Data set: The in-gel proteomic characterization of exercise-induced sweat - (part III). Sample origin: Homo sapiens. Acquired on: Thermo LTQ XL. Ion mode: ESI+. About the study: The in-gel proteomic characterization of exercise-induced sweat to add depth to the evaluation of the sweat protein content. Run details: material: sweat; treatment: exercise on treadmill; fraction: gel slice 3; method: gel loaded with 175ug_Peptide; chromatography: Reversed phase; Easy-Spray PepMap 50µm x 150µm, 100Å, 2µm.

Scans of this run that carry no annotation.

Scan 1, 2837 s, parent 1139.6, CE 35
 ProductMz         RA
=====================
    1125.5         36
    1124.4         53
    1123.6         87
    1122.6        388
    1121.6        221
    1120.6        243
    1118.9         37
    1118.1        107
    1113.8         33
    1110.8         73
    1109.6         81
    1107.2         34
    1105.4         55
    1104.3         85
    1099.2         29
    1094.6         34
    1092.6         44
    1076.7         45
    1075.8         48
    1074.5         30
    1065.6         39
    1063.6         43
    1045.7         50
    1038.8         40
    1025.5         46
    1004.2         41
     959.1         88
     951.5         42
     932.6         40
     922.3         49
     836.5         50
     825.6         48
     758.5         33
     710.4       1000
     693.5         44
     675.4         31

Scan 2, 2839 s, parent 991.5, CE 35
 ProductMz         RA
=====================
     974.4       1000
     973.5        798
     972.7        428
     963.6        569
     962.9        170
     956.6        174
     955.4         61
     947.6         45
     946.6        162
     946.0        124
     892.6        204
     878.5        805
     877.8        228
     876.6         86
     862.5         76
     861.4        131
     860.5        132
     859.8         92
     844.5         48
     805.3         94
     788.2         53
     779.4         65
     777.5        107
     764.4         67
     763.5         73
     761.5         53
     747.5         43
     746.4         46
     729.5         69
     728.5        171
     692.6         47
     666.5         77
     664.4        105
     649.4         46
     551.4         78
     480.2         47

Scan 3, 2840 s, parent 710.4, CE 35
 ProductMz         RA
=====================
     693.4       1000
     692.4        543
     691.6        265
     689.9         66
     681.7         48
     676.4        603
     675.3        613
     674.0        104
     667.1         50
     666.3        105
     665.4         55
     664.3         74
     658.5         83
     650.5         57
     615.7         43
     580.2         50
     579.2         61
     562.4         61
     519.3         43
     508.5         51
     491.3         44
     469.3        164
     452.2        854
     435.0         42
     434.0         46
     423.4         60
     418.3         62
     417.4         48
     389.2        336
     371.3         44
     322.2         68
     305.2        146
     295.1        130
     267.2        130
     242.0        198
     225.1         43

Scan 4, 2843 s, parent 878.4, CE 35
 ProductMz         RA
=====================
     861.4       1000
     860.5        752
     859.7        204
     850.5        481
     849.9        166
     843.4        106
     842.7         61
     834.5         60
     833.5        160
     832.7         75
     779.4        100
     765.6        424
     764.8        167
     763.5         80
     762.4         70
     761.4        148
     749.5         61
     748.4         62
     747.4         74
     746.4         33
     744.4         33
     741.5         40
     692.5         68
     666.5         41
     664.5         89
     651.3         56
     650.4         77
     648.3         46
     647.3         44
     633.3         33
     591.3         34
     579.3         73
     551.3        107
     536.3         39
     534.3         34
     480.4         41

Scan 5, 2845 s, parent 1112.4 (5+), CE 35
 ProductMz         RA
=====================
    1438.5        501
    1437.7        667
    1344.4        269
    1343.6        499
    1338.1        306
    1335.1        273
    1334.3        285
    1332.1        318
    1296.9        256
    1282.5        243
    1281.7        704
    1266.0        230
    1259.1        297
    1253.5        631
    1252.8        239
    1249.0        227
    1225.4        909
    1224.6        922
    1220.7        475
    1202.6        318
    1201.6        821
    1196.4        804
    1171.7        743
    1158.0        248
    1143.2        243
    1053.3       1000
    1046.6        289
    1045.7        485
     959.3        576
     958.6        430
     953.6        312
     952.6        279
     951.4        515
     932.5        457
     837.3        226
     758.5        271

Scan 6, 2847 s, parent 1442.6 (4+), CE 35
 ProductMz         RA
=====================
    1765.6         68
    1728.8        432
    1704.3        352
    1635.8         74
    1607.1        853
    1558.5         83
    1553.3        482
    1424.8        309
    1423.9        216
    1420.7         68
    1419.8        137
    1416.3         92
    1411.0         72
    1406.8        137
    1402.9         72
    1395.1         85
    1393.0        169
    1384.7         74
    1382.7        130
    1381.4         72
    1378.9         69
    1372.2         66
    1369.8        668
    1339.0         92
    1329.4        100
    1320.0         68
    1313.8        102
    1296.9       1000
    1261.3         66
    1260.5        139
    1255.8        372
    1243.7         90
    1217.4         62
    1207.0         94
    1202.6         79
    1077.4        114

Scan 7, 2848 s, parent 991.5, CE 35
 ProductMz         RA
=====================
     974.6        953
     973.5       1000
     972.7        362
     963.5        677
     962.6        129
     956.5        152
     946.6        215
     945.9        129
     892.4        210
     878.6        729
     877.9        330
     876.4        105
     874.5         92
     862.3         73
     861.4        110
     860.5        161
     854.5         53
     850.4         54
     842.9         70
     832.5         52
     805.6         89
     779.4         75
     777.6        106
     765.4         53
     764.5         81
     763.4         85
     761.4         91
     747.7         64
     743.4         52
     729.5        105
     728.5        220
     692.4         82
     664.4        136
     649.5         61
     551.3        101
     480.4         55

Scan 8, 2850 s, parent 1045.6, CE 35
 ProductMz         RA
=====================
    1028.7        386
    1027.7       1000
    1027.0        207
    1017.4         32
    1015.7        270
    1015.0        102
    1011.6         34
    1010.6         87
    1009.5        115
    1008.5         43
    1001.7        296
    1001.1         78
     998.6         33
     997.5         73
     992.8         33
     991.6         39
     985.6         31
     984.5         35
     932.6         42
     931.1         31
     845.6         84
     828.7         46
     827.6         54
     784.5         30
     767.3         35
     758.5        174
     741.5        124
     740.4         30
     698.5         50
     652.3         41
     634.2         50
     590.3         45
     572.5         31
     521.2         77
     504.2         40
     503.0         36

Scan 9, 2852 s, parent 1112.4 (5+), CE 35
 ProductMz         RA
=====================
    1438.5        489
    1437.6        580
    1344.0        448
    1338.1        209
    1332.1        219
    1296.9        210
    1281.9        571
    1259.4        194
    1258.4        241
    1254.0        188
    1253.2        527
    1251.8        185
    1225.4       1000
    1224.7        646
    1221.0        324
    1201.8        541
    1201.2        265
    1196.6        513
    1195.8        452
    1192.8        219
    1172.0        371
    1171.2        365
    1157.9        234
    1065.4        207
    1053.6        549
    1052.9        370
    1045.9        334
    1008.8        203
     959.3        581
     958.6        194
     952.7        193
     951.1        221
     932.5        285
     878.4        189
     836.9        272
     758.5        210

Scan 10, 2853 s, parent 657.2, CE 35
 ProductMz         RA
=====================
     657.1         71
     648.7         44
     647.6         86
     640.3        154
     639.1        845
     638.3        192
     637.0        256
     629.5         89
     628.4         72
     626.5         45
     625.0         50
     622.8         61
     621.2        121
     612.6         63
     611.1         66
     610.4         68
     601.3        107
     599.1         48
     593.9         57
     592.5         46
     583.9         44
     562.9        213
     557.5         49
     542.7        143
     539.0         83
     526.5         67
     521.1         82
     471.8         48
     453.9         54
     366.1       1000
     292.1        151
     274.0        160
     253.2         73
     230.2         45
     204.1        377
     186.0         44

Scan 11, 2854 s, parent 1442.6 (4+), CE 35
 ProductMz         RA
=====================
    1810.2         31
    1729.8         31
    1729.0        126
    1704.3        177
    1702.3         32
    1650.5         31
    1608.1         62
    1607.3        727
    1558.5        102
    1553.3        283
    1504.5         63
    1424.8         56
    1423.9         40
    1422.4         30
    1421.6         30
    1415.9         34
    1414.9         37
    1412.8         36
    1410.4         39
    1406.6         42
    1394.2         43
    1383.7         30
    1372.1         29
    1371.0         36
    1369.8        605
    1365.2         26
    1354.2         44
    1343.8         33
    1333.3         53
    1297.8         50
    1297.0       1000
    1260.5        181
    1256.8        112
    1255.8        142
    1207.3         85
    1205.7         45

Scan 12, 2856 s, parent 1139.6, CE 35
 ProductMz         RA
=====================
    1125.3         41
    1124.2        104
    1122.6        398
    1121.6        240
    1120.7        293
    1118.2        112
    1116.3         45
    1111.5         49
    1110.6         84
    1109.6         88
    1108.2         34
    1105.6         90
    1104.6         65
    1103.8         39
    1103.0         33
    1095.9         46
    1094.7         55
    1092.7         52
    1076.6         42
    1066.5         43
    1063.6         35
    1045.6         57
    1036.2         36
    1026.7         37
    1025.7         45
    1024.9         34
     959.0         39
     954.5         42
     953.5         46
     951.4         78
     947.6         41
     932.7         36
     922.7         35
     825.4         78
     808.6         38
     710.4       1000
